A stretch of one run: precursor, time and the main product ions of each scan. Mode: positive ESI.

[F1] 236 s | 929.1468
{"data": [[83.021,6],[136.075,5],[308.125,100],[309.134,23],[326.137,22],[370.805,6],[414.909,5],[490.585,5],[508.820,5],[591.688,5],[623.862,5],[644.011,65],[645.011,5],[646.724,4],[780.842,5],[794.940,4],[814.756,5],[814.987,4],[838.511,5],[847.976,5],[861.651,5],[869.068,4]]}

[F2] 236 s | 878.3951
{"data": [[96.934,1],[308.127,100],[309.006,2],[309.132,15],[309.379,1],[310.125,3],[326.136,11],[354.787,1],[373.205,2],[415.109,2],[430.809,1],[504.130,2],[584.276,1],[592.963,2],[593.265,16],[594.206,2],[594.262,5],[595.285,2],[781.083,1],[798.997,1],[825.827,1],[850.926,3]]}

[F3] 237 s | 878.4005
{"data": [[136.074,3],[147.003,2],[166.081,4],[252.897,3],[254.892,2],[308.125,100],[309.128,18],[310.132,2],[311.123,3],[326.134,17],[383.064,3],[435.288,3],[593.263,24],[594.276,3],[595.266,5],[633.120,2],[782.490,3],[788.669,3],[807.593,4],[813.807,2],[840.813,3],[875.425,3]]}

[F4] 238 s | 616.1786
{"data": [[80.951,18],[81.018,18],[200.980,19],[227.926,37],[295.099,21],[308.136,18],[309.942,18],[332.930,17],[349.956,21],[381.118,29],[396.887,17],[452.833,19],[456.811,18],[477.980,23],[498.139,21],[504.214,17],[533.431,17],[534.763,17],[540.032,24],[557.165,36],[558.167,32],[616.181,100]]}

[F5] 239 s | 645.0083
{"data": [[135.004,93],[312.850,70],[370.828,56],[399.254,51],[436.848,42],[449.029,51],[485.118,100],[487.900,86],[490.919,49],[504.817,49],[516.132,63],[525.780,51],[526.652,56],[538.992,37],[542.987,49],[558.744,53],[565.307,49],[567.850,44],[580.787,67],[581.191,60],[621.141,74]]}

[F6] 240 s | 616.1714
{"data": [[114.102,15],[212.912,17],[227.925,21],[243.941,17],[244.922,20],[290.932,14],[312.213,15],[329.955,12],[358.066,13],[359.214,15],[413.978,15],[418.184,14],[455.986,14],[475.978,25],[477.992,36],[488.775,13],[498.147,12],[510.770,14],[540.043,14],[557.183,15],[558.163,29],[616.174,100]]}

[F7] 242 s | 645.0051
{"data": [[232.963,75],[395.254,46],[403.378,46],[407.013,38],[409.351,42],[419.018,38],[421.078,37],[456.030,40],[463.743,38],[503.018,38],[516.982,42],[522.815,44],[528.901,100],[538.701,38],[538.895,38],[544.724,44],[549.891,67],[586.966,48],[587.154,31],[603.050,40],[606.411,46],[641.345,54]]}

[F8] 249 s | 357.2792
{"data": [[128.077,28],[147.117,38],[148.121,30],[149.093,42],[151.121,40],[152.117,27],[163.146,49],[169.105,46],[171.079,26],[175.148,51],[189.165,32],[193.125,38],[201.164,31],[215.179,100],[229.192,46],[261.185,26],[302.225,36],[332.318,38],[338.219,90],[339.243,32],[339.269,58],[340.228,34]]}

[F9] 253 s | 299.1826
{"data": [[181.049,6],[249.079,8],[253.173,13],[276.155,10],[279.237,8],[281.246,7],[282.279,13],[299.183,100]]}

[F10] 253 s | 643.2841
{"data": [[167.086,12],[191.177,10],[283.019,27],[299.181,13],[302.009,15],[328.771,16],[360.961,13],[463.223,55],[464.217,13],[482.235,25],[487.355,11],[495.238,11],[523.199,11],[527.111,11],[536.826,10],[557.452,18],[558.950,18],[567.113,16],[599.819,11],[613.995,11],[624.328,16],[643.278,100]]}

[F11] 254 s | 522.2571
{"data": [[119.082,9],[124.013,7],[145.099,11],[173.023,8],[198.057,7],[216.056,7],[287.200,7],[348.888,7],[373.169,9],[379.418,9],[383.246,12],[385.275,30],[425.097,7],[449.089,8],[461.203,25],[462.215,10],[463.225,21],[464.228,8],[481.228,100],[482.233,22],[508.281,21],[522.254,43]]}

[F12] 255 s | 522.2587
{"data": [[80.946,8],[142.027,15],[179.142,9],[184.073,29],[192.932,9],[195.003,10],[224.025,13],[325.199,9],[347.219,9],[354.282,8],[385.270,32],[461.200,17],[463.208,17],[479.296,10],[481.233,100],[482.224,11],[483.238,19],[486.269,11],[503.305,25],[508.234,9],[508.274,10],[520.333,26]]}

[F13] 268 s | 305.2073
{"data": [[91.053,20],[95.085,28],[133.102,28],[202.944,36],[205.099,32],[212.237,100],[221.876,20],[279.231,25],[281.092,39],[303.302,20]]}

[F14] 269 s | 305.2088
{"data": [[223.116,10],[241.120,14],[248.176,10],[264.907,16],[280.884,18],[293.928,17],[303.156,20],[305.207,100]]}

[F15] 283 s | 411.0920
{"data": [[82.027,5],[121.066,4],[167.920,4],[169.100,4],[183.006,3],[195.144,6],[227.036,6],[232.837,3],[233.921,4],[234.107,5],[301.057,4],[307.264,5],[325.841,3],[336.192,7],[356.217,4],[389.095,4],[391.294,4],[393.114,5],[396.422,4],[409.237,9],[409.280,4],[411.094,100]]}

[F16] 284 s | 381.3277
{"data": [[80.947,17],[147.848,7],[217.190,10],[223.040,9],[313.176,6],[317.179,7],[319.232,6],[321.213,10],[343.264,13],[352.887,9],[363.162,8],[363.318,10],[368.319,6],[379.176,6],[381.329,100]]}

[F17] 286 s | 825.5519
{"data": [[135.005,6],[274.939,6],[390.900,7],[393.261,7],[444.244,7],[467.262,7],[468.303,9],[481.192,7],[482.159,8],[484.056,6],[492.261,6],[543.961,9],[604.744,7],[613.626,6],[622.068,6],[648.978,8],[655.044,7],[738.068,8],[765.486,7],[780.783,7],[787.267,6],[825.551,100]]}

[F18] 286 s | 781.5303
{"data": [[120.989,6],[137.088,8],[170.034,8],[184.071,24],[185.081,6],[254.958,5],[299.111,5],[365.101,5],[395.089,8],[456.219,5],[463.247,7],[480.237,6],[544.134,8],[546.310,8],[555.087,7],[592.377,5],[671.848,5],[700.091,5],[707.072,5],[747.394,5],[750.360,5],[781.531,100]]}

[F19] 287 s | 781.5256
{"data": [[122.031,5],[184.074,41],[258.813,4],[269.007,7],[315.184,4],[331.165,3],[361.887,4],[387.190,3],[391.908,5],[481.173,5],[578.185,4],[602.931,4],[620.765,4],[661.111,5],[671.652,5],[676.269,5],[682.458,5],[711.699,7],[732.989,4],[776.296,4],[777.469,4],[781.534,100]]}

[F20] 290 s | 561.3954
{"data": [[128.103,3],[282.279,2],[285.191,2],[286.853,2],[305.165,6],[320.171,3],[323.156,2],[346.244,2],[357.193,3],[379.209,4],[431.284,3],[477.790,2],[501.251,2],[501.398,2],[507.290,2],[511.002,2],[519.261,2],[525.337,3],[545.398,3],[559.312,2],[559.386,4],[561.399,100]]}

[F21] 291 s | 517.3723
{"data": [[80.947,2],[167.096,3],[187.112,3],[224.175,3],[243.174,2],[258.828,2],[271.094,4],[303.186,2],[312.800,3],[313.864,2],[334.945,2],[343.151,3],[344.173,3],[356.265,2],[365.250,2],[455.118,2],[468.181,2],[477.114,2],[477.192,2],[483.268,3],[515.247,2],[517.372,100]]}

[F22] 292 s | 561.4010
{"data": [[83.087,8],[193.192,9],[241.174,7],[299.308,9],[321.115,16],[321.230,9],[323.139,6],[360.773,10],[389.476,7],[390.259,10],[393.208,7],[462.903,7],[476.219,7],[510.258,6],[517.253,7],[523.272,9],[523.304,6],[539.335,10],[559.168,8],[559.327,9],[559.401,28],[561.397,100]]}

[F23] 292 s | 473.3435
{"data": [[80.949,4],[121.070,7],[130.160,4],[149.130,5],[165.129,4],[183.118,7],[200.923,4],[206.945,6],[214.087,6],[219.058,5],[301.208,7],[305.151,5],[307.118,5],[327.227,6],[348.236,4],[355.081,5],[396.360,4],[435.247,6],[437.268,4],[457.328,4],[471.265,8],[473.345,100]]}

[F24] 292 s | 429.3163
{"data": [[97.924,4],[137.132,5],[158.963,4],[163.111,5],[173.008,7],[193.067,6],[198.869,7],[259.248,4],[280.126,4],[293.227,5],[312.307,4],[317.008,7],[322.021,10],[322.170,8],[343.214,7],[347.913,6],[354.191,7],[361.817,5],[386.181,7],[395.327,4],[429.321,100]]}

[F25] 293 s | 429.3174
{"data": [[109.102,6],[121.065,5],[167.989,7],[209.087,6],[209.110,5],[225.159,5],[269.160,6],[303.228,5],[314.762,5],[317.194,10],[328.766,4],[343.189,5],[346.830,4],[355.201,4],[363.320,6],[367.133,6],[374.798,5],[404.834,5],[409.267,4],[413.319,8],[427.365,5],[429.315,100]]}

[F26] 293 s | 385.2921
{"data": [[132.992,14],[174.090,7],[233.042,12],[307.264,11],[307.935,8],[338.343,11],[361.222,7],[383.334,18],[385.298,100]]}

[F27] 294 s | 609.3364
{"data": [[161.130,11],[178.900,7],[181.098,9],[336.981,6],[337.036,9],[345.167,7],[381.201,6],[385.176,10],[404.896,9],[409.247,12],[422.754,7],[440.922,12],[495.359,12],[549.741,7],[550.840,9],[573.358,9],[575.337,13],[593.515,7],[597.391,7],[604.946,7],[606.445,9],[609.337,100]]}

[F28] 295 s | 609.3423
{"data": [[169.115,8],[215.929,7],[253.080,9],[277.066,10],[437.327,6],[479.136,7],[515.199,7],[526.169,9],[536.784,7],[538.286,10],[542.216,11],[545.272,7],[547.004,8],[547.875,6],[549.316,7],[553.329,6],[570.272,9],[573.379,10],[573.445,8],[580.162,7],[607.461,6],[609.346,100]]}

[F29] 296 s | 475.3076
{"data": [[95.082,11],[107.084,8],[136.044,8],[154.085,8],[179.039,8],[235.146,8],[261.141,11],[290.270,9],[325.240,7],[327.233,6],[340.863,6],[357.238,6],[375.969,8],[415.198,10],[415.272,16],[439.251,10],[472.291,8],[472.345,6],[473.174,7],[473.292,9],[473.314,11],[475.309,100]]}

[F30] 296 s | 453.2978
{"data": [[89.057,9],[140.114,10],[157.097,9],[246.228,8],[264.822,7],[268.801,8],[285.182,8],[333.188,9],[341.972,10],[347.293,8],[347.335,9],[351.034,12],[377.277,9],[389.248,8],[392.279,7],[396.262,9],[405.365,7],[417.339,9],[418.371,16],[439.322,9],[450.301,10],[453.294,100]]}

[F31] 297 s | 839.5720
{"data": [[184.071,4],[231.057,4],[391.154,4],[399.192,4],[442.802,5],[537.353,4],[541.353,4],[549.686,4],[572.219,7],[578.527,4],[601.656,4],[611.252,4],[635.285,6],[664.798,4],[773.789,4],[800.110,4],[801.327,4],[801.395,5],[816.437,5],[835.604,4],[836.484,4],[839.575,100]]}

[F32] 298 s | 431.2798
{"data": [[99.078,12],[155.085,8],[163.112,11],[171.017,6],[190.017,9],[212.127,8],[291.228,11],[311.281,5],[311.308,9],[312.295,10],[343.225,7],[363.168,8],[375.334,6],[397.197,7],[411.308,14],[413.103,6],[413.279,18],[413.336,8],[415.268,13],[429.326,12],[431.281,100]]}

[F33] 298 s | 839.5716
{"data": [[133.085,11],[159.105,8],[185.074,9],[256.821,11],[369.178,7],[455.188,8],[513.336,11],[540.294,7],[541.241,7],[574.076,8],[653.259,7],[675.668,7],[682.996,8],[690.314,7],[703.551,7],[725.484,11],[727.031,8],[778.931,8],[797.470,7],[835.609,7],[836.888,7],[839.566,100]]}

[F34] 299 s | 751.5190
{"data": [[176.940,2],[252.148,1],[256.007,2],[293.143,1],[330.857,3],[356.215,2],[356.968,2],[379.213,1],[398.983,2],[422.256,2],[463.196,2],[471.315,2],[488.805,2],[565.111,2],[577.057,2],[577.234,2],[606.637,1],[663.089,1],[669.991,2],[710.285,1],[748.209,2],[751.516,100]]}

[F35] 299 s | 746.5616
{"data": [[133.085,76],[184.072,28],[293.172,28],[345.003,37],[355.134,43],[393.250,46],[432.673,33],[480.338,43],[486.325,58],[547.338,37],[584.910,33],[601.178,51],[624.249,34],[646.356,33],[675.269,34],[679.675,48],[690.376,41],[699.127,28],[721.373,29],[742.287,42],[744.451,32],[746.572,100]]}

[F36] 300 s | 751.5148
{"data": [[333.695,4],[358.739,3],[360.936,3],[390.248,3],[406.848,3],[408.132,4],[446.760,7],[449.932,3],[457.204,4],[471.247,4],[499.117,3],[505.848,3],[532.291,3],[537.285,3],[538.157,4],[552.200,3],[615.267,3],[692.164,3],[697.460,4],[709.237,3],[748.569,5],[751.516,100]]}

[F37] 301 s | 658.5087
{"data": [[136.035,20],[177.112,19],[219.122,32],[251.101,26],[316.874,21],[324.248,25],[327.047,22],[331.219,19],[411.190,15],[429.240,11],[459.272,36],[505.193,21],[517.190,15],[540.659,13],[553.285,16],[564.169,19],[565.249,25],[573.927,12],[614.053,14],[622.211,14],[655.418,15],[658.510,100]]}

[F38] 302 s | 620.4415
{"data": [[225.932,6],[229.919,10],[247.932,8],[269.936,11],[274.930,10],[289.948,8],[290.928,6],[291.934,8],[331.949,12],[351.960,15],[393.973,12],[413.976,17],[415.970,13],[455.990,10],[456.989,9],[475.997,15],[477.985,29],[540.002,65],[541.008,9],[558.009,40],[605.439,6],[620.445,100]]}

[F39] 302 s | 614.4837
{"data": [[177.112,56],[291.256,44],[317.209,24],[326.803,29],[331.126,19],[345.232,18],[383.993,20],[393.958,18],[394.255,19],[409.303,34],[415.254,100],[457.256,25],[479.271,23],[481.201,24],[512.304,26],[524.260,28],[529.282,19],[530.307,24],[532.296,20],[558.156,24],[584.103,33],[614.488,94]]}

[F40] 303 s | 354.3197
{"data": [[75.027,10],[77.006,9],[83.022,9],[103.057,13],[113.078,9],[117.074,9],[118.073,10],[127.089,9],[143.047,8],[149.098,9],[198.172,10],[213.057,10],[227.046,9],[235.246,10],[243.211,8],[245.229,8],[313.291,35],[314.302,8],[315.185,9],[331.304,100],[332.303,9],[354.317,31]]}

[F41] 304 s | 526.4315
{"data": [[121.102,24],[133.084,34],[157.985,50],[177.106,30],[188.976,30],[221.143,39],[236.957,30],[279.121,28],[280.230,29],[281.251,24],[283.172,45],[290.209,26],[295.100,28],[323.196,36],[327.203,100],[328.200,29],[375.178,32],[420.259,40],[463.098,29],[487.340,28],[513.913,28],[524.258,39]]}

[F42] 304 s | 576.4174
{"data": [[123.083,30],[153.091,16],[261.139,18],[303.124,18],[343.119,16],[357.272,17],[412.186,13],[414.221,16],[441.311,13],[442.171,15],[457.165,20],[486.384,21],[486.864,20],[512.708,22],[519.183,18],[521.390,15],[538.257,20],[538.351,21],[540.353,13],[573.371,34],[574.436,16],[576.418,100]]}

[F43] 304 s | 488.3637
{"data": [[189.164,4],[196.864,3],[227.183,4],[239.180,3],[253.223,4],[253.254,3],[299.247,4],[307.257,3],[312.153,3],[318.272,3],[339.237,4],[349.725,3],[350.186,4],[367.257,3],[412.222,3],[415.360,3],[433.287,3],[450.226,3],[473.313,3],[473.368,4],[485.339,6],[488.364,100]]}

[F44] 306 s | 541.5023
{"data": [[258.169,6],[277.027,5],[285.142,4],[327.179,4],[331.303,4],[371.239,4],[387.778,6],[471.314,4],[485.107,4],[496.414,6],[497.150,4],[500.998,4],[503.272,4],[504.332,4],[505.283,8],[515.383,4],[520.407,4],[521.364,4],[523.491,25],[525.485,4],[539.304,8],[541.502,100]]}

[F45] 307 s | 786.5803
{"data": [[184.072,100],[185.077,4],[186.071,3],[244.039,3],[382.968,2],[437.191,3],[486.101,2],[499.304,4],[501.273,3],[513.389,3],[524.711,3],[545.444,3],[556.385,2],[583.205,2],[631.786,2],[638.256,2],[641.495,2],[700.989,2],[703.843,3],[722.990,2],[723.508,2],[728.728,2]]}

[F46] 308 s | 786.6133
{"data": [[125.000,3],[141.124,3],[184.073,100],[185.082,5],[199.108,3],[295.091,3],[380.783,2],[401.143,2],[463.197,2],[489.298,2],[510.975,2],[527.137,3],[600.363,2],[601.444,2],[603.502,3],[635.219,2],[671.198,3],[688.423,2],[743.986,4],[783.181,3],[783.379,3],[784.602,3]]}

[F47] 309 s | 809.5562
{"data": [[86.084,4],[184.074,100],[185.074,5],[270.981,5],[281.103,5],[298.685,4],[351.186,4],[577.337,4],[578.343,6],[579.074,5],[615.379,5],[617.309,6],[625.515,11],[694.200,4],[695.246,5],[750.565,5],[771.297,5],[789.563,4],[793.045,4],[806.972,4],[807.322,5],[809.563,41]]}

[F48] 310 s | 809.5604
{"data": [[184.073,100],[185.076,17],[311.149,4],[342.871,5],[387.250,4],[405.071,5],[433.864,6],[476.583,4],[507.301,5],[507.710,6],[557.505,6],[602.812,4],[604.363,5],[625.505,4],[659.239,4],[671.342,6],[685.421,5],[720.156,4],[747.487,5],[775.128,5],[806.629,5],[809.561,76]]}

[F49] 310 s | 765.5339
{"data": [[165.085,6],[181.082,6],[193.011,5],[246.998,6],[272.799,5],[374.215,5],[383.180,5],[390.877,4],[402.987,5],[437.188,6],[493.185,9],[515.657,6],[545.264,6],[546.250,5],[566.820,6],[570.330,5],[627.531,6],[652.933,6],[657.362,7],[658.288,7],[762.501,7],[765.533,100]]}

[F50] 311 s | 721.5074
{"data": [[123.037,7],[184.075,4],[184.886,5],[263.135,5],[314.257,4],[315.185,4],[342.724,4],[361.264,5],[373.205,8],[374.211,4],[393.015,4],[409.716,4],[439.274,4],[546.072,3],[581.286,4],[587.906,4],[603.246,4],[675.624,5],[708.577,5],[718.743,5],[719.486,4],[721.507,100]]}

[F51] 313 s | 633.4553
{"data": [[89.059,4],[95.052,3],[145.118,4],[216.930,5],[264.053,4],[275.133,3],[299.964,3],[300.203,4],[309.107,3],[337.771,4],[353.265,5],[418.314,3],[461.326,4],[463.136,4],[479.278,3],[622.822,4],[623.415,3],[630.434,5],[630.793,3],[631.436,4],[631.469,3],[633.452,100]]}

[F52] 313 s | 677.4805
{"data": [[97.028,7],[216.925,7],[280.220,12],[280.263,8],[288.918,7],[309.766,6],[322.062,8],[331.121,7],[344.186,10],[349.302,6],[353.265,28],[363.330,11],[447.384,7],[507.111,9],[507.854,7],[540.529,8],[598.250,9],[616.294,8],[639.470,9],[674.428,14],[675.254,9],[677.479,100]]}

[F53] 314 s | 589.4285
{"data": [[80.950,4],[181.052,3],[256.824,4],[268.944,3],[299.142,3],[301.068,4],[317.920,3],[346.126,3],[353.280,6],[363.214,3],[426.187,3],[428.784,3],[433.277,3],[465.968,3],[519.096,3],[525.379,3],[538.205,3],[549.295,3],[565.283,4],[586.572,4],[587.547,68],[589.429,100]]}

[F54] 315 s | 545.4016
{"data": [[135.116,3],[175.032,3],[216.921,3],[229.068,3],[249.070,3],[281.241,3],[285.255,6],[337.167,3],[343.225,3],[360.095,3],[364.237,3],[371.164,3],[388.216,5],[451.252,3],[478.272,4],[511.295,3],[512.341,4],[513.349,3],[531.262,3],[543.243,4],[543.349,4],[545.401,100]]}

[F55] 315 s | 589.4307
{"data": [[135.005,4],[170.029,4],[198.858,4],[254.820,4],[289.176,3],[314.115,3],[353.261,4],[373.152,5],[374.266,4],[411.332,4],[419.171,4],[502.169,6],[506.344,5],[515.368,3],[527.637,4],[529.098,6],[562.136,3],[587.412,6],[587.451,4],[587.475,5],[587.551,100],[589.432,68]]}

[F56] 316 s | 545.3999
{"data": [[189.160,6],[197.113,10],[241.880,6],[244.874,10],[283.255,6],[291.234,6],[328.933,7],[335.140,9],[411.275,7],[433.339,17],[458.332,9],[466.242,6],[478.326,8],[483.332,6],[491.471,10],[507.300,12],[511.273,15],[511.346,6],[512.356,6],[543.230,8],[543.392,6],[545.401,100]]}

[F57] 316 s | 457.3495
{"data": [[83.021,5],[83.089,5],[137.069,7],[216.776,6],[223.168,5],[239.113,5],[288.241,5],[317.176,4],[317.246,4],[338.192,6],[343.212,4],[345.229,11],[345.287,5],[371.181,4],[371.218,4],[383.329,5],[391.337,6],[392.358,4],[400.160,5],[408.429,7],[454.233,4],[457.348,100]]}

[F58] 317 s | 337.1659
{"data": [[97.101,7],[152.990,9],[170.994,12],[174.983,7],[175.001,10],[181.029,7],[189.005,16],[191.006,9],[193.037,7],[205.014,9],[211.027,15],[213.036,10],[223.024,7],[225.041,14],[241.053,12],[257.974,8],[267.081,12],[268.092,7],[285.086,6],[302.250,7],[335.160,11],[337.166,100]]}

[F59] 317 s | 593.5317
{"data": [[132.087,6],[245.231,13],[263.240,7],[263.967,7],[281.234,9],[307.187,7],[323.233,9],[327.338,6],[343.220,6],[345.245,7],[359.262,6],[421.378,7],[447.381,7],[511.356,8],[537.449,6],[575.512,19],[575.546,9],[576.529,21],[591.357,6],[591.407,7],[591.496,6],[593.533,100]]}

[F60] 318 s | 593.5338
{"data": [[179.137,10],[231.094,10],[257.230,7],[265.211,7],[278.055,8],[278.261,14],[292.225,8],[336.185,8],[340.385,9],[341.242,14],[399.167,11],[460.341,9],[473.168,7],[523.405,10],[529.297,16],[539.944,9],[541.396,8],[556.371,15],[575.531,17],[576.526,10],[591.450,18],[593.531,100]]}

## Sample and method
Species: Homo sapiens
Instrument: maXis
Preparation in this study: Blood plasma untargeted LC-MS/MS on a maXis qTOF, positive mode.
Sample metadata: material: blood plasma; clinical group: before antibiotics; time: 480 min after dosing; treatment: probe drugs (omeprazole, dextromethorphan, caffeine, midazolam); method: LC-MS/MS positive mode maXis
Study: INN - Drug Metabolism Blood
Keywords: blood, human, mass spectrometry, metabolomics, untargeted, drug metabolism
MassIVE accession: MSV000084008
